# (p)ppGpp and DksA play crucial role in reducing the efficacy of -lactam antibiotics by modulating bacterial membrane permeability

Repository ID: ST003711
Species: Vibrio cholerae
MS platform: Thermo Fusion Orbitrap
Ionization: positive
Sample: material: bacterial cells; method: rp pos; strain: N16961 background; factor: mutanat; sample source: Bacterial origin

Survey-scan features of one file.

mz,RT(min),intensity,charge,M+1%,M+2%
132.9983,1.96,1.1e4,-,-,-
233.1133,1.96,1.1e4,-,-,-
208.0639,1.96,1.0e4,-,-,-
107.0010,1.96,5.6e3,-,-,-
121.0166,1.96,5.5e3,-,-,-
172.1414,1.96,4.3e3,-,-,-
163.0754,1.96,3.9e3,-,-,-
279.2725,1.96,3.9e3,-,-,-
144.1101,1.96,3.5e3,-,-,-
158.1540,1.99,2.4e4,-,-,-
169.1223,1.99,1.6e4,-,-,-
266.0425,1.99,1.5e4,-,-,-
151.0754,1.99,1.4e4,-,-,-
270.0138,1.99,9.0e3,-,-,-
373.0807,1.99,6.5e3,-,-,-
136.1203,1.99,5.9e3,-,-,-
70.0653,1.99,5.1e3,-,-,-
464.1311,1.99,4.4e3,-,-,-
189.1121,1.99,4.3e3,-,-,-
256.1601,1.99,4.3e3,-,-,-
104.0707,1.99,4.2e3,-,-,-
153.0540,1.99,4.2e3,-,-,-
158.0029,1.99,4.0e3,-,-,-
218.1832,1.99,3.8e3,-,-,-
197.1167,1.99,3.6e3,-,-,-
332.0755,2.02,1.8e4,-,-,-
152.9975,2.02,1.5e4,-,-,-
183.1016,2.02,9.7e3,-,-,-
170.0812,2.02,8.8e3,-,-,-
200.1756,2.02,5.1e3,-,-,-
179.1795,2.02,4.0e3,-,-,-
194.1469,2.02,3.8e3,-,-,-
82.0734,2.05,1.3e4,-,-,-
111.0442,2.05,1.0e4,-,-,-
374.1031,2.05,8.2e3,-,-,-
237.1847,2.05,5.4e3,-,-,-
285.2425,2.05,4.7e3,-,-,-
139.0503,2.08,2.4e4,-,-,-
203.0855,2.08,1.6e4,-,-,-
190.0710,2.08,1.3e4,-,-,-
281.0512,2.08,1.3e4,-,-,-
213.2213,2.08,9.2e3,-,-,-
110.1046,2.08,9.1e3,-,-,-
79.0544,2.08,8.5e3,-,-,-
121.0397,2.08,7.0e3,-,-,-
255.0812,2.08,6.8e3,-,-,-
218.2196,2.08,6.3e3,-,-,-
203.0811,2.08,6.1e3,-,-,-
141.0547,2.08,5.1e3,-,-,-
143.9969,2.08,4.9e3,-,-,-
286.2822,2.08,4.2e3,-,-,-
267.2319,2.08,4.1e3,-,-,-
226.1590,2.08,3.8e3,-,-,-
165.0910,2.11,4.4e4,-,-,-
212.0529,2.11,1.2e4,-,-,-
71.0493,2.11,9.7e3,-,-,-
165.1387,2.11,6.1e3,-,-,-
176.9845,2.11,6.0e3,-,-,-
383.1678,2.11,4.8e3,-,-,-
239.1490,2.11,4.1e3,-,-,-
270.2510,2.11,4.0e3,-,-,-
236.2090,2.11,3.8e3,-,-,-
174.0761,2.11,3.7e3,-,-,-
217.1183,2.14,3.0e4,-,-,-
141.0910,2.14,1.2e4,-,-,-
359.3156,2.14,1.1e4,-,-,-
229.2163,2.14,1.1e4,-,-,-
115.0390,2.14,8.4e3,-,-,-
129.0546,2.14,7.6e3,-,-,-
384.9674,2.14,5.0e3,-,-,-
124.1203,2.14,3.9e3,-,-,-
101.0234,2.17,1.4e4,-,-,-
185.1900,2.17,1.4e4,-,-,-
202.9863,2.17,1.3e4,-,-,-
141.0151,2.17,9.3e3,-,-,-
234.0973,2.17,7.1e3,-,-,-
193.1222,2.17,6.1e3,-,-,-
258.2509,2.17,6.1e3,-,-,-
113.0234,2.17,5.9e3,-,-,-
203.1431,2.17,5.5e3,-,-,-
83.0493,2.17,5.5e3,-,-,-
332.2796,2.17,4.3e3,-,-,-
225.1486,2.17,3.4e3,-,-,-
175.0278,2.20,2.7e4,-,-,-
191.0002,2.20,1.2e4,-,-,-
207.0445,2.20,1.1e4,-,-,-
173.1537,2.20,7.8e3,-,-,-
228.0302,2.20,7.1e3,-,-,-
442.3012,2.20,5.6e3,-,-,-
81.0449,2.20,5.6e3,-,-,-
90.0632,2.20,4.3e3,-,-,-
107.9506,2.20,3.8e3,-,-,-
167.0554,2.23,1.3e4,-,-,-
99.0442,2.23,1.1e4,-,-,-
246.0973,2.23,9.3e3,-,-,-
264.1078,2.23,8.1e3,-,-,-
194.1621,2.23,5.7e3,-,-,-
255.1956,2.23,4.5e3,-,-,-
163.0605,2.23,4.5e3,-,-,-
257.2112,2.23,4.3e3,-,-,-
211.1329,2.23,3.1e3,-,-,-
299.2945,2.26,9.8e3,-,-,-
183.1015,2.26,9.7e3,-,-,-
593.1579,2.26,8.8e3,-,-,-
280.0968,2.26,5.4e3,-,-,-
139.0391,2.26,4.7e3,-,-,-
153.0545,2.26,4.4e3,-,-,-
91.0544,2.26,4.3e3,-,-,-
158.1257,2.26,4.2e3,-,-,-
128.1152,2.29,6.2e3,-,-,-
282.2792,2.29,6.1e3,-,-,-
250.1884,2.29,4.4e3,-,-,-
431.0857,2.29,3.4e3,-,-,-
130.9652,2.32,2.0e4,-,-,-
111.0234,2.32,1.9e4,-,-,-
463.1308,2.32,1.7e4,-,-,-
464.1434,2.32,1.2e4,-,-,-
163.1118,2.32,1.0e4,-,-,-
77.0599,2.32,9.8e3,-,-,-
163.9403,2.32,9.7e3,-,-,-
193.1207,2.32,6.0e3,-,-,-
229.1799,2.32,5.3e3,-,-,-
160.0969,2.32,4.5e3,-,-,-
96.0890,2.32,4.1e3,-,-,-
219.1340,2.32,4.0e3,-,-,-
278.5726,2.35,1.6e4,-,-,-
259.2268,2.35,6.0e3,-,-,-
146.9740,2.35,5.6e3,-,-,-
556.1382,2.35,5.6e3,-,-,-
97.0077,2.35,4.9e3,-,-,-
139.1482,2.38,1.1e4,-,-,-
155.0703,2.38,5.9e3,-,-,-
242.2196,2.38,4.7e3,-,-,-
533.1103,2.40,9.6e3,-,-,-
107.0493,2.40,8.2e3,-,-,-
430.0886,2.40,5.9e3,-,-,-
585.0731,2.40,5.9e3,-,-,-
237.1848,2.40,5.7e3,-,-,-
251.2006,2.40,5.5e3,-,-,-
387.0176,2.40,5.3e3,-,-,-
155.1341,2.40,4.9e3,-,-,-
362.1388,2.40,4.8e3,-,-,-
483.2677,2.40,3.6e3,-,-,-
165.0910,2.43,4.2e4,-,-,-
345.0018,2.43,2.5e4,-,-,-
269.1609,2.43,2.1e4,-,-,-
513.1046,2.43,1.7e4,-,-,-
134.9870,2.43,1.5e4,-,-,-
189.1234,2.43,1.3e4,-,-,-
542.0580,2.43,1.2e4,-,-,-
579.0425,2.43,1.0e4,-,-,-
133.0496,2.43,6.9e3,-,-,-
302.1716,2.43,6.4e3,-,-,-
387.0083,2.43,5.7e3,-,-,-
347.0400,2.43,5.2e3,-,-,-
289.0408,2.43,4.6e3,-,-,-
159.1129,2.43,4.4e3,-,-,-
465.1276,2.43,3.6e3,-,-,-
313.0517,2.46,2.2e4,-,-,-
283.0328,2.46,2.1e4,-,-,-
136.9532,2.46,1.5e4,-,-,-
315.0405,2.46,1.4e4,-,-,-
106.9921,2.46,1.1e4,-,-,-
609.0929,2.46,8.8e3,-,-,-
146.9376,2.46,7.1e3,-,-,-
361.0460,2.46,6.2e3,-,-,-
578.0348,2.46,6.2e3,-,-,-
131.1067,2.46,5.5e3,-,-,-
173.0799,2.46,5.3e3,-,-,-
365.0230,2.46,4.5e3,-,-,-
137.1074,2.46,3.5e3,-,-,-
153.0543,2.46,3.4e3,-,-,-
306.2429,2.46,3.2e3,-,-,-
343.9938,2.49,2.6e4,-,-,-
325.0175,2.49,1.8e4,-,-,-
573.0990,2.49,1.2e4,-,-,-
164.9481,2.49,1.1e4,-,-,-
122.0682,2.49,1.0e4,-,-,-
352.0364,2.49,7.4e3,-,-,-
327.0145,2.49,4.9e3,-,-,-
449.1222,2.49,3.4e3,-,-,-
334.9729,2.52,1.4e4,-,-,-
115.0390,2.52,1.1e4,-,-,-
374.1029,2.52,7.1e3,-,-,-
129.0546,2.52,6.1e3,-,-,-
344.1106,2.52,5.8e3,-,-,-
72.0890,2.52,3.4e3,-,-,-
305.2517,2.52,3.1e3,-,-,-
130.9652,2.55,1.8e4,-,-,-
375.0952,2.55,1.3e4,-,-,-
163.0182,2.55,1.1e4,-,-,-
125.0026,2.55,9.7e3,-,-,-
239.2370,2.55,7.1e3,-,-,-
375.1016,2.55,5.4e3,-,-,-
139.0390,2.55,3.4e3,-,-,-
217.1070,2.58,6.5e3,-,-,-
227.1642,2.58,5.8e3,-,-,-
174.1278,2.58,5.8e3,-,-,-
143.0816,2.58,5.1e3,-,-,-
131.9505,2.58,4.2e3,-,-,-
120.9809,2.61,2.4e4,-,-,-
183.1013,2.61,8.7e3,-,-,-
235.1190,2.61,5.9e3,-,-,-
219.1340,2.61,5.7e3,-,-,-
142.1672,2.61,4.9e3,-,-,-
136.0758,2.64,5.0e4,-,-,-
204.0631,2.64,3.6e4,-,-,-
123.0442,2.64,1.4e4,-,-,-
226.0451,2.64,9.6e3,-,-,-
266.0336,2.64,6.4e3,-,-,-
464.1307,2.64,4.7e3,-,-,-
241.1799,2.64,4.6e3,-,-,-
116.0166,2.64,4.3e3,-,-,-
234.9517,2.64,4.0e3,-,-,-
131.0339,2.64,3.2e3,-,-,-
246.1449,2.67,1.5e4,-,-,-
535.1883,2.67,7.8e3,-,-,-
522.0775,2.67,6.7e3,-,-,-
147.0441,2.67,6.6e3,-,-,-
179.1065,2.67,6.1e3,-,-,-
177.9560,2.70,2.4e4,-,-,-
298.0861,2.70,9.9e3,-,-,-
225.2213,2.70,9.7e3,-,-,-
290.1347,2.70,5.6e3,-,-,-
213.9227,2.70,4.4e3,-,-,-
218.1832,2.70,4.1e3,-,-,-
141.0910,2.73,1.4e4,-,-,-
406.3529,2.73,1.1e4,-,-,-
90.9478,2.73,1.0e4,-,-,-
277.2487,2.73,9.0e3,-,-,-
284.2666,2.73,8.6e3,-,-,-
392.3372,2.73,8.2e3,-,-,-
154.0839,2.73,7.7e3,-,-,-
520.1391,2.73,5.0e3,-,-,-
139.0503,2.73,4.5e3,-,-,-
203.1067,2.73,4.0e3,-,-,-
118.9427,2.76,3.0e4,-,-,-
211.2057,2.76,8.8e3,-,-,-
135.9454,2.76,8.5e3,-,-,-
183.1014,2.76,8.4e3,-,-,-
91.0391,2.76,8.1e3,-,-,-
86.1047,2.76,6.3e3,-,-,-
285.2426,2.76,5.3e3,-,-,-
237.1849,2.76,5.0e3,-,-,-
191.1795,2.76,4.9e3,-,-,-
165.0910,2.79,4.1e4,-,-,-
119.0856,2.79,1.5e4,-,-,-
151.0754,2.79,1.4e4,-,-,-
86.9929,2.79,1.4e4,-,-,-
406.1458,2.79,6.7e3,-,-,-
241.2526,2.79,4.6e3,-,-,-
158.1257,2.79,4.1e3,-,-,-
185.1649,2.79,3.8e3,-,-,-
392.2878,2.79,3.7e3,-,-,-
227.2370,2.82,1.3e4,-,-,-
184.9693,2.82,8.4e3,-,-,-
203.1795,2.82,8.4e3,-,-,-
115.0389,2.82,6.1e3,-,-,-
272.2666,2.82,5.1e3,-,-,-
140.0319,2.82,4.7e3,-,-,-
148.9758,2.85,4.6e4,-,-,-
219.1340,2.85,2.8e4,-,-,-
130.9652,2.85,2.2e4,-,-,-
171.1744,2.85,1.2e4,-,-,-
133.1007,2.85,1.2e4,-,-,-
255.2683,2.85,1.2e4,-,-,-
223.1604,2.85,6.7e3,-,-,-
113.0234,2.85,6.4e3,-,-,-
362.1388,2.85,5.2e3,-,-,-
161.1173,2.85,4.9e3,-,-,-
107.9505,2.85,4.4e3,-,-,-
250.1883,2.85,4.3e3,-,-,-
394.3472,2.85,4.2e3,-,-,-
141.0659,2.85,4.2e3,-,-,-
120.0198,2.85,3.2e3,-,-,-
299.1003,2.88,1.1e4,-,-,-
259.2269,2.88,6.5e3,-,-,-
466.1128,2.88,4.3e3,-,-,-
270.2508,2.88,4.1e3,-,-,-
175.1111,2.88,4.1e3,-,-,-
149.9611,2.91,3.6e4,-,-,-
247.1289,2.91,9.8e3,-,-,-
167.9716,2.91,7.4e3,-,-,-
129.0544,2.91,6.2e3,-,-,-
201.1849,2.91,5.5e3,-,-,-
153.0546,2.91,4.7e3,-,-,-
175.1482,2.91,4.6e3,-,-,-
431.0858,2.91,4.5e3,-,-,-
115.0503,2.91,3.8e3,-,-,-
449.1220,2.91,3.7e3,-,-,-
281.0745,2.94,3.9e4,1,12,-
260.1606,2.94,1.5e4,-,-,-
430.0889,2.94,6.0e3,-,-,-
303.0565,2.94,5.5e3,-,-,-
226.1591,2.94,5.0e3,-,-,-
136.1202,2.94,4.9e3,-,-,-
124.1203,2.94,3.4e3,-,-,-
194.1469,2.94,3.2e3,-,-,-
233.1496,2.97,1.6e4,-,-,-
166.0724,2.97,1.1e4,-,-,-
384.1879,2.97,5.2e3,-,-,-
245.1861,2.97,5.1e3,-,-,-
331.1979,2.97,4.1e3,-,-,-
160.0969,2.97,4.0e3,-,-,-
139.1393,2.97,3.7e3,-,-,-
406.3528,3.00,2.7e4,-,-,-
154.0839,3.00,2.1e4,-,-,-
390.1873,3.00,1.9e4,-,-,-
392.3372,3.00,1.5e4,-,-,-
75.0806,3.00,9.2e3,-,-,-
315.0501,3.00,6.3e3,-,-,-
300.0613,3.00,5.5e3,-,-,-
131.1068,3.00,4.8e3,-,-,-
236.1727,3.00,4.1e3,-,-,-
173.0797,3.00,3.9e3,-,-,-
199.2056,3.02,1.5e4,-,-,-
374.1034,3.02,9.6e3,-,-,-
352.0906,3.02,8.1e3,-,-,-
159.9692,3.02,8.1e3,-,-,-
100.0394,3.02,7.1e3,-,-,-
115.0384,3.02,5.8e3,-,-,-
103.0391,3.02,5.5e3,-,-,-
297.0395,3.02,5.2e3,-,-,-
100.1122,3.02,4.6e3,-,-,-
183.1014,3.05,8.4e3,-,-,-
137.0598,3.05,7.7e3,-,-,-
308.5830,3.05,5.6e3,-,-,-
187.1693,3.05,5.2e3,-,-,-
95.0493,3.05,4.1e3,-,-,-
165.0910,3.08,3.9e4,-,-,-
357.0670,3.08,9.3e3,-,-,-
225.1824,3.08,8.3e3,-,-,-
369.3517,3.08,5.6e3,-,-,-
102.0632,3.08,4.8e3,-,-,-
242.2196,3.08,4.4e3,-,-,-
151.0088,3.08,4.3e3,-,-,-
250.2014,3.08,4.1e3,-,-,-
99.1170,3.11,1.7e4,-,-,-
635.1415,3.11,1.3e4,-,-,-
141.0908,3.11,1.1e4,-,-,-
243.2319,3.11,6.4e3,-,-,-
156.1384,3.11,5.7e3,-,-,-
179.1067,3.11,5.3e3,-,-,-
239.1490,3.11,4.8e3,-,-,-
195.9665,3.11,4.6e3,-,-,-
464.1309,3.11,4.5e3,-,-,-
308.0813,3.14,2.4e4,-,-,-
235.2462,3.14,9.0e3,-,-,-
240.1652,3.14,7.4e3,-,-,-
326.0569,3.14,6.6e3,-,-,-
172.1414,3.14,4.8e3,-,-,-
306.2429,3.14,4.2e3,-,-,-
267.2320,3.14,4.1e3,-,-,-
392.2878,3.14,3.9e3,-,-,-
219.2108,3.14,3.6e3,-,-,-
195.1743,3.17,2.0e4,-,-,-
93.0700,3.17,1.0e4,-,-,-
115.0388,3.17,8.9e3,-,-,-
237.1839,3.17,6.0e3,-,-,-
313.2141,3.17,5.3e3,-,-,-
203.1431,3.17,4.9e3,-,-,-
313.1144,3.17,4.2e3,-,-,-
197.1170,3.17,4.0e3,-,-,-
148.9758,3.20,4.5e4,-,-,-
463.1458,3.20,1.7e4,-,-,-
177.9923,3.20,1.1e4,-,-,-
375.1877,3.20,7.0e3,-,-,-
161.0961,3.20,5.3e3,-,-,-
129.0659,3.20,5.0e3,-,-,-
211.1329,3.20,4.6e3,-,-,-
90.0632,3.20,4.5e3,-,-,-
450.1144,3.20,4.3e3,-,-,-
174.0761,3.20,3.7e3,-,-,-
281.2476,3.23,8.6e3,-,-,-
455.4072,3.23,8.4e3,-,-,-
208.1777,3.23,6.0e3,-,-,-
225.1485,3.23,5.6e3,-,-,-
142.1672,3.23,4.4e3,-,-,-
186.1571,3.23,3.2e3,-,-,-
165.0910,3.26,3.8e4,-,-,-
227.9383,3.26,1.1e4,-,-,-
76.0395,3.26,7.4e3,-,-,-
205.1224,3.26,6.0e3,-,-,-
326.1348,3.26,5.8e3,-,-,-
383.1678,3.26,4.6e3,-,-,-
297.2789,3.26,4.5e3,-,-,-
207.2108,3.26,4.0e3,-,-,-
124.1203,3.26,3.9e3,-,-,-
141.0547,3.26,3.9e3,-,-,-
127.0503,3.29,4.3e4,-,-,-
167.1067,3.29,1.6e4,-,-,-
141.0910,3.29,1.4e4,-,-,-
125.1326,3.29,8.6e3,-,-,-
421.3223,3.29,8.4e3,-,-,-
175.1329,3.29,6.7e3,-,-,-
332.2796,3.29,6.6e3,-,-,-
235.1541,3.29,6.4e3,-,-,-
215.2006,3.29,6.3e3,-,-,-
469.0990,3.29,4.9e3,-,-,-
594.1580,3.29,4.9e3,-,-,-
